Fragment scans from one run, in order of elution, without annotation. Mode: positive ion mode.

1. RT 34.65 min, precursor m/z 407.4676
BIG PEAKS [>40%]	360.326
MID-SIZE PEAKS [10-40%]	361.339
SMALL PEAKS [<10%]	221.125, 362.382, 389.423

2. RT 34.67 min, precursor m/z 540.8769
BIG PEAKS [>40%]	406.273, 414.804
MID-SIZE PEAKS [10-40%]	133.153, 177.080, 221.206, 229.785, 243.266, 265.180, 273.769, 355.977, 377.789, 406.925, 497.126
SMALL PEAKS [<10%]	199.162, 252.293, 309.365, 334.376, 341.403, 353.357, 362.102, 378.413, 384.838, 399.910, 421.505, 518.844, 519.763, 520.723, 532.606

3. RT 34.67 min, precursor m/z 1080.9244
BIG PEAKS [>40%]	1063.867, 1064.809
MID-SIZE PEAKS [10-40%]	999.989, 1061.687, 1063.177
SMALL PEAKS [<10%]	221.192, 265.167, 309.282, 341.368, 353.297, 385.358, 397.397, 399.316, 441.341, 485.464, 529.372, 573.362, 661.446, 693.435, 705.514, 781.404, 811.591, 869.400, 931.648, 975.618, 1001.021, 1019.789, 1065.787

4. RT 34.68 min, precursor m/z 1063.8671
BIG PEAKS [>40%]	265.235, 309.257, 341.370, 353.425, 385.219, 397.303, 441.258, 485.392, 529.556, 573.462, 617.434, 781.447, 811.682, 843.819, 957.614, 975.717, 1018.930, 1019.784
MID-SIZE PEAKS [10-40%]	399.432, 661.762, 691.547, 749.819, 755.517, 887.875, 913.629, 931.868, 973.670, 1020.793

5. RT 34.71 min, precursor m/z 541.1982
BIG PEAKS [>40%]	406.269, 415.006
MID-SIZE PEAKS [10-40%]	229.767, 243.206, 265.273, 273.839, 333.693, 355.917, 377.775, 406.977
SMALL PEAKS [<10%]	133.106, 199.128, 309.373, 341.399, 353.346, 362.065, 371.071, 378.468, 384.762, 385.423, 399.752, 416.125, 497.090, 503.529, 518.045, 519.100, 520.399, 532.626

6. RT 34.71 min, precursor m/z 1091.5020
BIG PEAKS [>40%]	994.576
MID-SIZE PEAKS [10-40%]	993.917, 1088.865
SMALL PEAKS [<10%]	406.472, 705.707, 706.803, 832.552, 912.605, 953.216, 1015.524, 1046.406, 1053.823, 1055.352, 1056.934, 1059.811, 1066.940, 1069.398, 1070.842, 1071.740, 1072.572, 1073.973, 1074.736, 1075.840, 1089.812

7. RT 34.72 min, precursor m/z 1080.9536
BIG PEAKS [>40%]	1063.787, 1064.748
MID-SIZE PEAKS [10-40%]	999.858, 1000.970, 1061.782
SMALL PEAKS [<10%]	221.203, 265.246, 309.330, 341.418, 353.301, 385.303, 386.419, 397.314, 441.252, 442.451, 485.357, 529.386, 573.294, 617.319, 661.620, 705.503, 755.597, 781.200, 811.586, 843.740, 975.730, 1019.826, 1062.812

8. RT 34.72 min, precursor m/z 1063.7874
BIG PEAKS [>40%]	265.184, 309.248, 341.400, 353.341, 385.334, 441.371, 573.503, 811.711, 1019.816
MID-SIZE PEAKS [10-40%]	219.256, 311.278, 337.209, 397.355, 485.276, 529.305, 558.970, 561.327, 617.175, 661.260, 667.613, 705.460, 824.601, 825.609, 843.856, 913.701, 932.001, 975.573, 976.752

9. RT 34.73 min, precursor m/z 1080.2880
BIG PEAKS [>40%]	1063.810, 1064.807
MID-SIZE PEAKS [10-40%]	999.992, 1061.672, 1062.898
SMALL PEAKS [<10%]	221.213, 265.169, 309.273, 341.323, 353.299, 385.283, 397.296, 429.056, 441.352, 485.414, 529.434, 573.518, 617.410, 661.455, 705.429, 737.336, 811.492, 812.633, 887.549, 975.572, 976.844, 1000.940, 1019.686

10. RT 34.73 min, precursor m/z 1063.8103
BIG PEAKS [>40%]	265.214, 309.314, 341.345, 353.305, 385.285, 397.239, 485.301, 617.369, 661.459, 811.768, 975.855, 1019.819
MID-SIZE PEAKS [10-40%]	221.212, 267.212, 293.169, 311.318, 339.406, 430.239, 441.380, 529.147, 573.452, 603.186, 605.483, 623.412, 693.569, 735.736, 843.766, 1020.858

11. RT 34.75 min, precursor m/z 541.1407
BIG PEAKS [>40%]	406.459, 414.992
MID-SIZE PEAKS [10-40%]	229.825, 251.797, 265.221, 273.735, 355.748, 497.071, 519.131
SMALL PEAKS [<10%]	177.202, 199.128, 243.145, 309.361, 333.883, 341.288, 353.216, 362.116, 377.075, 378.015, 385.413, 397.337, 398.444, 399.697, 407.488, 415.900, 503.229, 520.394, 532.419

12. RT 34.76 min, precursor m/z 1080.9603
BIG PEAKS [>40%]	999.962, 1063.171, 1063.836, 1064.760
MID-SIZE PEAKS [10-40%]	1000.963, 1061.734
SMALL PEAKS [<10%]	221.181, 265.166, 309.210, 341.255, 342.422, 353.317, 385.263, 386.392, 397.299, 441.286, 485.398, 529.330, 573.339, 617.405, 618.444, 661.503, 705.634, 811.624, 812.744, 975.753, 1019.784, 1020.792

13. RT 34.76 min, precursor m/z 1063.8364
BIG PEAKS [>40%]	265.266, 309.307, 341.290, 353.167, 385.402, 441.327, 485.538, 529.269, 811.688, 812.616, 975.764, 1019.802
MID-SIZE PEAKS [10-40%]	221.230, 355.124, 383.156, 397.259, 573.464, 601.313, 667.696, 705.620, 723.573, 737.648, 781.453, 799.777, 887.551, 973.689, 975.039, 1018.052

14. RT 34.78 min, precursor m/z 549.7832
BIG PEAKS [>40%]	541.101
MID-SIZE PEAKS [10-40%]	539.989, 542.183
SMALL PEAKS [<10%]	251.849, 273.817, 355.866, 378.043, 399.875, 406.416, 415.048, 415.938, 532.326

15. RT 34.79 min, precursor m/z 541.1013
BIG PEAKS [>40%]	406.433, 414.835
MID-SIZE PEAKS [10-40%]	133.069, 207.769, 221.169, 251.736, 265.140, 341.325, 356.008, 377.865, 385.371, 518.981
SMALL PEAKS [<10%]	199.234, 295.676, 309.303, 317.951, 333.743, 353.100, 354.986, 362.350, 384.313, 397.438, 399.691, 400.403, 496.970, 517.800, 520.492, 532.605

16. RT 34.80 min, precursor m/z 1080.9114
BIG PEAKS [>40%]	999.953, 1061.838, 1063.775, 1064.728
MID-SIZE PEAKS [10-40%]	1000.844, 1062.990
SMALL PEAKS [<10%]	265.262, 309.332, 311.387, 341.364, 353.213, 385.273, 386.450, 397.290, 441.261, 485.240, 529.301, 573.444, 617.350, 661.478, 705.613, 811.577, 812.620, 869.600, 931.659, 975.710, 976.748, 1019.209

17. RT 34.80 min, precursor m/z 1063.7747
BIG PEAKS [>40%]	265.315, 309.281, 341.227, 385.260, 397.399, 441.412, 485.506, 529.368, 573.439, 617.521, 811.588, 975.441
MID-SIZE PEAKS [10-40%]	353.223, 399.297, 425.332, 443.358, 605.425, 661.425, 723.474, 812.631, 843.972, 869.078, 931.612, 957.799, 976.713, 1017.912, 1019.886, 1021.006

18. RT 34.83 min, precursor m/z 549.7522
BIG PEAKS [>40%]	540.108, 541.168
MID-SIZE PEAKS [10-40%]	415.104
SMALL PEAKS [<10%]	356.137, 400.055, 415.884, 422.208, 497.021, 532.401, 533.325, 542.188

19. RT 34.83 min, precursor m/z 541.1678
BIG PEAKS [>40%]	414.998
MID-SIZE PEAKS [10-40%]	177.161, 229.766, 251.849, 273.805, 355.653
SMALL PEAKS [<10%]	199.223, 243.134, 265.276, 309.253, 317.817, 333.948, 341.307, 353.242, 378.177, 385.367, 397.201, 399.688, 407.471, 416.089, 476.473, 495.960, 497.113, 503.530, 519.100, 520.681, 531.367, 532.553

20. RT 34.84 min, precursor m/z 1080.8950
BIG PEAKS [>40%]	999.933, 1061.726, 1063.823, 1064.787
MID-SIZE PEAKS [10-40%]	1000.995, 1062.760
SMALL PEAKS [<10%]	221.163, 265.297, 309.283, 311.277, 341.304, 353.237, 383.286, 385.351, 397.364, 441.281, 485.300, 529.315, 530.578, 573.436, 617.514, 661.535, 705.402, 793.455, 811.471, 812.461, 975.775, 1019.843

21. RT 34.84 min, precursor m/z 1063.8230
BIG PEAKS [>40%]	265.299, 309.225, 341.152, 353.301, 397.294, 441.413, 485.281, 529.445, 573.358, 617.391, 661.549, 662.438, 811.423, 975.669, 1017.880, 1019.810, 1020.902
MID-SIZE PEAKS [10-40%]	267.214, 354.203, 355.314, 382.788, 383.464, 426.967, 443.501, 513.119, 812.533, 973.765, 976.640

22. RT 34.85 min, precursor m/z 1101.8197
BIG PEAKS [>40%]	1099.911
MID-SIZE PEAKS [10-40%]	1099.229

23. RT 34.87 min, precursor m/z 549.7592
BIG PEAKS [>40%]	539.990, 540.853, 541.617
SMALL PEAKS [<10%]	133.143, 251.865, 273.781, 295.772, 317.890, 356.085, 377.718, 400.051, 406.140, 414.883, 475.424, 532.485, 542.730

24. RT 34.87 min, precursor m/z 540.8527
BIG PEAKS [>40%]	406.364, 414.990
MID-SIZE PEAKS [10-40%]	356.017, 407.104
SMALL PEAKS [<10%]	177.217, 199.254, 207.779, 243.212, 251.828, 265.262, 295.745, 309.309, 333.745, 341.366, 353.154, 355.080, 376.967, 378.031, 385.258, 397.310, 398.655, 399.691, 415.871, 497.220, 517.929, 518.736, 519.547, 520.433

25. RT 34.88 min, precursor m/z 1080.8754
BIG PEAKS [>40%]	999.951, 1061.649, 1063.759
MID-SIZE PEAKS [10-40%]	1000.910, 1062.709, 1064.792
SMALL PEAKS [<10%]	221.279, 265.250, 267.301, 309.298, 311.297, 341.406, 353.356, 385.343, 386.439, 397.390, 441.389, 485.346, 529.417, 573.432, 617.380, 661.506, 705.469, 811.630, 812.560, 975.614, 1017.650, 1019.929

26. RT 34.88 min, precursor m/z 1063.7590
BIG PEAKS [>40%]	265.262, 309.338, 339.287, 353.361, 383.417, 397.333, 441.331, 485.441, 573.383, 617.431, 811.601, 1017.780, 1019.826
MID-SIZE PEAKS [10-40%]	221.246, 311.316, 341.358, 529.470, 661.550, 691.409, 705.515, 737.547, 749.668, 812.666, 868.583, 929.583, 973.641, 974.672, 975.826

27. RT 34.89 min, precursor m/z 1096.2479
BIG PEAKS [>40%]	995.643, 996.684, 997.688, 1076.418, 1077.462
MID-SIZE PEAKS [10-40%]	994.779, 998.821, 1075.503, 1078.788
SMALL PEAKS [<10%]	702.683, 710.220, 711.193, 915.725, 952.006, 953.734, 1015.867, 1033.478, 1036.068, 1048.786, 1049.537, 1059.135, 1064.884, 1065.892, 1073.799, 1079.916, 1081.122, 1093.428, 1094.134

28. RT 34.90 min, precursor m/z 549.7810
BIG PEAKS [>40%]	540.250, 540.988
MID-SIZE PEAKS [10-40%]	415.038, 541.605
SMALL PEAKS [<10%]	251.881, 273.696, 295.806, 317.858, 356.016, 378.043, 400.169, 406.251, 407.045, 416.049, 475.195, 531.524, 532.558, 533.378, 542.583

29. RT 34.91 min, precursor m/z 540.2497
BIG PEAKS [>40%]	406.374, 414.956
MID-SIZE PEAKS [10-40%]	177.193, 221.162, 243.309, 251.765, 273.771, 407.043
SMALL PEAKS [<10%]	199.158, 295.802, 309.251, 333.811, 353.162, 355.056, 355.987, 362.386, 376.863, 377.949, 383.315, 384.316, 385.280, 399.799, 415.876, 497.045, 503.366, 517.784, 518.931, 520.492

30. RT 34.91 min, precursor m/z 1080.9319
BIG PEAKS [>40%]	999.973, 1061.689, 1062.823, 1063.788
MID-SIZE PEAKS [10-40%]	1000.927, 1064.808
SMALL PEAKS [<10%]	221.174, 265.220, 309.143, 339.298, 341.283, 353.178, 383.302, 385.239, 397.323, 441.476, 485.390, 486.500, 529.425, 573.441, 574.451, 617.519, 661.407, 705.511, 811.532, 812.481, 975.786, 1019.891

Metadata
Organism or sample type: Halalkaliarchaeum desulfuricum
Mass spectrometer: LTQ XL
Study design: Intact polar lipids of halo(alkali)philic archaea from hypersaline lakes were profiled, one run per strain. The design is a survey of lipid composition across species, with no experimental treatment.
Setting: hypersaline lake isolate
Material: archaeal biomass lipid extract
Data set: Lipidome of archaea From Hypersaline Lakes2
Accession: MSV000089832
